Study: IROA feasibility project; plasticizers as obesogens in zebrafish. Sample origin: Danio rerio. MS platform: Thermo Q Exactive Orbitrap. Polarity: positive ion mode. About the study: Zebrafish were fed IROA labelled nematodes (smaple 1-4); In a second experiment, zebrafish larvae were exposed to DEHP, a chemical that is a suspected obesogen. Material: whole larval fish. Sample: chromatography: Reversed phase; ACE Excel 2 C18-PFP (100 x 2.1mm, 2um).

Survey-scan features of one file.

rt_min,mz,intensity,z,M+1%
2.52,89.035,1.6e5,-,-
2.52,133.099,1.3e5,-,-
2.52,79.520,1.0e5,-,-
2.52,99.003,6.3e4,-,-
2.52,136.115,5.1e4,-,-
2.53,139.119,1.4e5,-,-
2.53,90.110,6.5e4,-,-
2.53,140.961,4.8e4,-,-
2.53,160.104,2.5e5,-,-
2.53,126.990,1.2e5,-,-
2.53,143.959,1.0e5,-,-
2.54,79.520,1.1e5,-,-
2.54,140.126,1.6e5,-,-
2.55,139.964,1.5e5,-,-
2.55,145.954,5.8e4,-,-
2.55,148.039,5.2e4,-,-
2.57,141.978,1.1e5,-,-
2.57,166.073,5.8e4,-,-
2.74,245.076,2.9e5,-,-
2.74,267.058,1.7e5,1,11
2.74,142.123,1.0e5,-,-
2.75,171.534,2.9e5,2,13
2.75,183.042,4.9e4,2,24
2.80,82.537,5.8e4,-,-
2.82,126.028,4.7e4,-,-
2.83,102.518,4.8e4,-,-
2.88,82.537,6.0e4,-,-
2.89,121.040,1.6e5,1,7
2.89,187.986,1.0e5,-,-
2.91,127.072,4.4e4,-,-
3.01,160.133,1.3e5,1,10
3.08,90.977,1.0e5,-,-
3.09,181.059,4.2e4,-,-
3.11,201.039,4.4e4,-,-
3.13,153.052,1.3e5,-,-
3.14,113.060,1.0e5,-,-
3.15,238.092,1.9e5,-,-
3.15,239.101,1.9e5,-,-
3.15,240.109,9.5e4,1,10
3.15,165.064,8.0e4,-,-
3.15,164.056,6.9e4,-,-
3.15,181.035,5.8e4,-,-
3.19,201.028,2.9e5,1,3
3.19,209.015,6.5e4,2,18
3.19,344.057,1.6e5,1,14
3.19,304.066,5.3e4,1,15
3.20,180.515,4.3e4,-,-
3.33,157.973,9.6e4,-,-
3.36,79.520,9.5e4,-,-
3.38,123.044,1.2e5,-,-
3.39,129.064,1.1e5,-,-
3.39,272.053,5.7e4,-,-
3.39,210.082,1.7e5,1,3
3.39,187.098,1.6e5,-,-
3.39,89.035,1.4e5,-,-
3.39,204.063,1.4e5,1,16
3.39,125.069,5.1e4,-,-
3.39,119.049,4.1e4,-,-
3.39,153.064,5.0e4,-,-
3.40,266.032,4.5e4,-,-
3.42,146.165,4.4e4,-,-
3.44,113.023,5.2e4,-,-
3.45,81.014,5.6e4,-,-
3.47,260.072,2.5e5,2,27
3.48,166.072,8.4e4,1,9
3.48,188.054,4.8e4,-,-
3.56,202.034,1.9e5,-,-
3.56,182.067,1.3e5,-,-
3.56,181.060,2.9e5,-,-
3.57,148.026,3.2e5,-,-
3.57,159.535,1.3e5,2,15
3.57,226.057,9.0e4,-,-
3.57,139.021,6.3e4,-,-
3.57,150.529,5.0e4,-,-
3.59,122.528,6.7e4,-,-
3.60,101.060,1.2e5,1,6
3.60,147.065,1.1e5,1,8
3.60,164.092,4.5e4,-,-
3.61,169.047,1.7e5,1,8
3.61,131.533,5.3e4,-,-
3.69,90.977,8.7e4,-,-
3.77,127.989,5.4e4,-,-
3.78,224.110,4.8e4,-,-
3.79,232.128,8.5e4,-,-
3.80,136.543,5.9e4,-,-
3.81,317.080,2.3e5,1,14
3.81,113.038,8.7e4,-,-
3.89,90.977,9.3e4,-,-
3.90,88.525,1.1e5,-,-
3.99,137.987,1.2e5,-,-
3.99,139.087,6.5e4,-,-
4.05,204.134,2.4e5,1,9
4.14,139.037,5.1e4,-,-
4.15,99.044,7.5e4,-,-
4.20,151.096,1.9e5,1,7
4.20,168.123,5.0e4,-,-
4.21,196.154,4.6e4,-,-
4.22,90.977,9.4e4,-,-
4.23,167.977,1.0e5,-,-
4.32,130.017,7.6e4,-,-
4.33,90.020,7.8e4,-,-
4.37,81.014,5.3e4,-,-
4.38,91.524,4.2e4,-,-
4.45,90.977,8.9e4,-,-
4.48,92.522,1.5e5,-,-
4.74,90.977,1.0e5,-,-
4.74,97.008,4.6e4,-,-
4.82,140.982,7.2e4,-,-
4.96,106.992,5.8e4,-,-
4.97,100.112,6.2e4,-,-
4.98,120.981,1.8e5,-,-
4.99,126.998,5.0e4,-,-
5.06,163.965,4.2e4,-,-
5.07,99.003,8.4e4,-,-
5.07,258.075,5.4e4,-,-
5.08,116.966,1.5e5,-,-
5.09,161.969,1.0e5,-,-
5.13,160.973,4.6e4,-,-
5.16,146.029,5.8e4,-,-
5.17,166.986,7.6e4,-,-
5.17,190.002,6.1e4,-,-
5.19,125.003,5.7e4,-,-
5.20,148.976,3.1e5,-,-
5.30,155.526,1.1e5,-,-
5.31,176.542,6.6e4,-,-
5.31,167.034,2.3e5,2,13
5.32,276.070,2.7e5,1,10
5.32,236.077,2.5e5,-,-
5.32,338.041,7.9e4,-,-
5.32,175.020,6.1e4,2,21
5.36,200.972,6.8e4,-,-
5.44,105.003,5.8e4,-,-
5.53,90.977,1.0e5,-,-
5.56,107.033,4.2e4,-,-
5.60,100.529,4.2e4,-,-
5.61,174.053,4.3e4,-,-
5.62,147.112,6.4e4,-,-
5.62,126.027,5.6e4,-,-
5.64,228.133,4.2e4,-,-
5.67,150.014,1.5e5,-,-
5.67,184.985,2.3e5,-,-
5.70,186.980,9.3e4,-,-
5.71,90.976,9.7e4,-,-
5.79,151.035,1.7e5,-,-
5.84,211.002,6.6e4,1,9
5.85,81.014,6.2e4,-,-
5.87,83.037,4.4e4,-,-
5.87,83.536,5.3e4,-,-
5.90,83.022,2.0e5,-,-
5.92,83.536,6.8e4,-,-
5.92,172.956,5.3e4,-,-
5.93,83.037,5.0e4,-,-
5.94,83.022,1.9e5,-,-
5.95,83.537,5.9e4,-,-
5.95,70.514,4.2e4,-,-
5.96,88.521,7.1e4,-,-
5.97,83.022,1.7e5,-,-
5.97,116.071,1.5e5,-,-
5.97,134.045,1.3e5,-,-
5.97,244.129,7.3e4,-,-
5.97,180.100,6.4e4,-,-
5.97,82.022,4.5e4,-,-
6.00,224.127,5.3e4,-,-
6.02,83.037,6.3e4,-,-
6.03,90.550,5.4e4,-,-
6.03,209.054,8.5e4,-,-
6.04,208.047,2.4e5,-,-
6.04,210.062,5.9e4,-,-
6.04,90.504,5.9e4,-,-
6.04,77.999,4.5e4,-,-
6.05,76.039,5.0e4,-,-
6.05,115.039,4.2e4,-,-
6.06,202.179,2.0e5,1,13
6.07,82.022,4.7e4,-,-
6.08,157.083,2.0e5,1,6
6.08,314.145,4.9e4,-,-
6.09,271.104,5.2e4,-,-
6.09,133.049,4.6e4,-,-
6.09,559.152,2.2e5,1,27
6.09,138.043,2.1e5,-,-
6.09,307.043,1.8e5,1,11
6.09,537.167,1.0e5,1,25
6.09,154.021,5.2e4,-,-
6.09,315.092,4.5e4,-,-
6.10,163.026,1.8e5,2,11
6.10,408.149,1.7e5,1,22
6.10,174.534,1.3e5,2,16
6.10,353.039,9.4e4,1,13
6.12,77.999,5.2e4,-,-
6.12,83.037,6.4e4,-,-
6.15,124.076,7.3e4,-,-
6.17,73.532,4.6e4,-,-
6.17,143.070,6.8e4,-,-
6.18,125.060,1.7e5,1,9
6.18,183.062,1.7e5,1,7
6.18,129.536,1.1e5,-,-
6.18,90.504,6.6e4,-,-
6.18,161.081,5.1e4,-,-
6.20,83.037,5.9e4,-,-
6.21,131.974,6.8e4,-,-
6.21,239.103,5.4e4,-,-
6.21,156.102,4.4e4,-,-
6.22,83.037,6.9e4,-,-
6.22,85.076,6.6e4,-,-
6.23,306.081,1.6e5,1,14
6.23,90.548,6.6e4,-,-
6.23,82.022,6.0e4,-,-
6.24,143.040,1.4e5,-,-
6.25,90.503,5.9e4,-,-
6.25,241.155,4.3e4,-,-
6.26,81.014,6.1e4,-,-
6.26,87.092,5.6e4,-,-
6.26,85.076,1.2e5,-,-
6.26,79.520,9.1e4,-,-
6.26,177.957,8.8e4,-,-
6.26,75.055,4.7e4,-,-
6.26,163.997,4.4e4,-,-
6.27,164.994,7.7e4,-,-
6.27,161.003,6.7e4,-,-
6.27,125.097,2.2e5,-,-
6.27,109.074,2.1e5,-,-
6.27,107.049,8.2e4,-,-
6.27,108.518,7.0e4,-,-
6.27,77.038,5.8e4,-,-
6.27,188.068,3.1e5,1,13
6.27,194.088,3.1e5,-,-
6.27,103.054,2.0e5,1,6
6.27,137.069,1.5e5,-,-
6.27,256.059,7.7e4,-,-
6.27,84.081,7.2e4,-,-
6.28,155.080,2.6e5,-,-
6.28,173.103,1.1e5,-,-
6.28,108.536,7.3e4,-,-
6.28,113.069,6.7e4,-,-
6.28,170.100,6.7e4,-,-
6.28,100.529,5.8e4,-,-
6.28,138.092,5.4e4,-,-
6.28,149.059,2.7e5,1,12
6.28,131.049,2.3e5,1,8
6.28,91.054,4.4e4,-,-
6.29,131.081,3.1e5,-,-
6.29,250.038,7.0e4,-,-
6.29,113.963,3.4e5,-,-
6.29,162.002,6.3e4,-,-
6.29,79.520,1.0e5,-,-
6.29,202.093,7.6e4,-,-
6.30,206.102,1.3e5,-,-
6.30,87.004,5.1e4,-,-
6.30,111.541,4.9e4,-,-
6.30,100.533,4.3e4,-,-
6.30,129.066,1.0e5,-,-
6.30,224.041,1.5e5,-,-
6.30,77.999,5.7e4,-,-
6.31,191.139,6.6e4,-,-
6.31,161.017,5.0e4,-,-
6.32,83.536,9.2e4,-,-
6.32,90.548,7.1e4,-,-
6.33,77.999,6.3e4,-,-
6.33,118.123,1.9e5,1,8
6.34,180.088,4.7e4,-,-
6.34,173.078,4.4e4,-,-
6.35,83.037,6.1e4,-,-
6.35,175.118,4.8e4,-,-
6.36,275.074,1.2e5,-,-
6.36,77.999,5.7e4,-,-
6.36,362.156,1.7e5,1,15
6.37,83.022,6.0e4,-,-
6.38,220.116,7.2e4,1,16
6.38,228.133,1.6e5,-,-
6.39,77.999,6.6e4,-,-
6.39,90.521,7.3e4,-,-
6.41,152.056,1.7e5,-,-
6.41,212.091,1.7e5,1,13
6.41,268.104,1.0e5,-,-
6.42,113.060,1.6e5,-,-
6.42,77.999,7.0e4,-,-
6.42,323.069,4.5e4,2,35
6.43,83.037,7.3e4,-,-
6.44,271.049,4.8e4,2,25
6.45,83.536,9.1e4,-,-
6.47,90.503,7.4e4,-,-
6.47,281.059,4.5e4,-,-
6.47,70.514,4.2e4,-,-
6.48,119.001,8.7e4,-,-
6.48,116.546,5.2e4,-,-
6.49,77.999,7.1e4,-,-
6.49,90.550,6.7e4,-,-
6.49,370.245,5.6e4,1,23
6.49,241.104,4.6e4,-,-
6.50,185.627,2.7e5,2,19
6.50,99.014,1.2e5,-,-
6.50,287.076,7.7e4,2,32
6.51,212.111,5.0e4,-,-
6.51,219.125,1.3e5,-,-
6.51,90.521,1.0e5,-,-
6.51,90.549,7.9e4,-,-
6.52,77.999,6.6e4,-,-
6.52,124.037,4.8e4,-,-
6.52,135.102,4.5e4,-,-
6.53,239.102,1.0e5,1,13
6.53,123.080,1.4e5,-,-
6.54,228.133,3.3e5,-,-
6.54,220.116,1.5e5,1,19
6.55,190.993,7.3e4,-,-
6.56,150.092,5.2e4,-,-
6.56,140.107,1.0e5,1,10
6.56,77.999,6.8e4,-,-
6.57,285.082,1.3e5,1,11
6.57,153.041,9.7e4,-,-
6.58,83.536,8.9e4,-,-
6.59,252.072,9.0e4,1,16
6.60,287.076,1.2e5,2,26
6.61,90.521,8.5e4,-,-
6.62,159.113,9.9e4,-,-
6.62,150.049,6.9e4,-,-
6.62,108.043,4.6e4,-,-
6.62,111.060,4.4e4,-,-
6.62,124.087,1.6e5,1,6
6.62,201.043,1.0e5,-,-
6.62,98.536,8.5e4,-,-
6.62,102.055,8.0e4,-,-
6.62,119.551,6.9e4,-,-
6.62,118.030,6.2e4,-,-
6.62,110.044,5.9e4,-,-
6.62,128.118,5.7e4,-,-
6.62,139.562,4.5e4,-,-
6.62,128.556,4.1e4,-,-
6.63,228.133,1.9e5,-,-
6.63,353.148,5.1e4,-,-
6.63,197.078,4.4e4,-,-
6.63,170.544,1.2e5,2,12
6.63,115.075,8.2e4,-,-
6.63,182.052,6.1e4,-,-
6.63,265.080,6.0e4,-,-
6.63,216.099,5.4e4,-,-
6.63,117.055,4.4e4,-,-
6.65,212.149,1.6e5,1,7
6.66,134.045,2.7e5,1,4
6.66,126.044,9.2e4,-,-
6.66,166.122,7.5e4,-,-
6.66,279.074,5.5e4,-,-
6.66,133.086,4.2e4,-,-
6.66,83.536,9.3e4,-,-
6.66,83.037,7.7e4,-,-
6.66,307.079,4.9e4,2,27
6.67,224.110,1.2e5,1,9
6.67,232.128,2.2e5,-,-
6.67,176.972,1.6e5,-,-
6.68,97.515,1.3e5,-,-
6.69,210.062,1.1e5,-,-
6.69,299.082,1.3e5,2,29
6.69,83.037,7.8e4,-,-
6.70,91.524,1.1e5,-,-
6.71,243.126,1.2e5,-,-
6.71,233.092,1.0e5,1,16
6.72,250.093,5.2e4,-,-
6.72,77.999,6.9e4,-,-
6.73,218.138,2.8e5,1,11
6.73,247.167,1.1e5,1,11
6.74,147.076,7.6e4,-,-
6.74,228.133,5.0e4,-,-
6.74,171.065,5.2e4,-,-
6.74,367.149,5.1e4,1,23
6.75,90.521,9.2e4,-,-
6.75,234.123,8.9e4,1,14
6.75,189.076,4.9e4,-,-
6.75,100.076,4.8e4,-,-
6.76,70.514,4.3e4,-,-
6.77,83.536,1.0e5,-,-
6.77,243.126,1.4e5,-,-
6.77,233.092,1.1e5,1,14
6.78,393.086,5.5e4,-,-
6.80,159.065,8.1e4,-,-
6.80,186.149,5.1e4,-,-
6.82,248.124,1.8e5,-,-
6.82,240.105,8.9e4,1,16
6.82,159.112,4.2e4,-,-
6.82,180.159,7.7e4,-,-
6.82,116.546,4.1e4,-,-
6.83,189.123,1.4e5,1,11
6.83,152.128,5.1e4,-,-
6.83,83.536,8.9e4,-,-
6.83,70.514,4.4e4,-,-
6.84,201.073,5.5e4,-,-
6.84,90.548,9.1e4,-,-
6.84,77.999,6.6e4,-,-
6.84,83.037,7.2e4,-,-
6.85,165.112,7.9e4,-,-
6.85,215.655,6.7e4,2,26
6.85,187.094,5.3e4,-,-
6.86,266.121,7.4e4,1,21
6.86,170.117,6.6e4,-,-
6.87,274.140,1.4e5,-,-
6.87,83.536,8.5e4,-,-
6.87,211.094,7.2e4,-,-
6.87,238.057,6.0e4,-,-
6.87,228.133,1.3e5,-,-
6.87,104.070,9.1e4,-,-
6.87,220.116,6.4e4,1,20
6.88,124.112,8.3e4,-,-
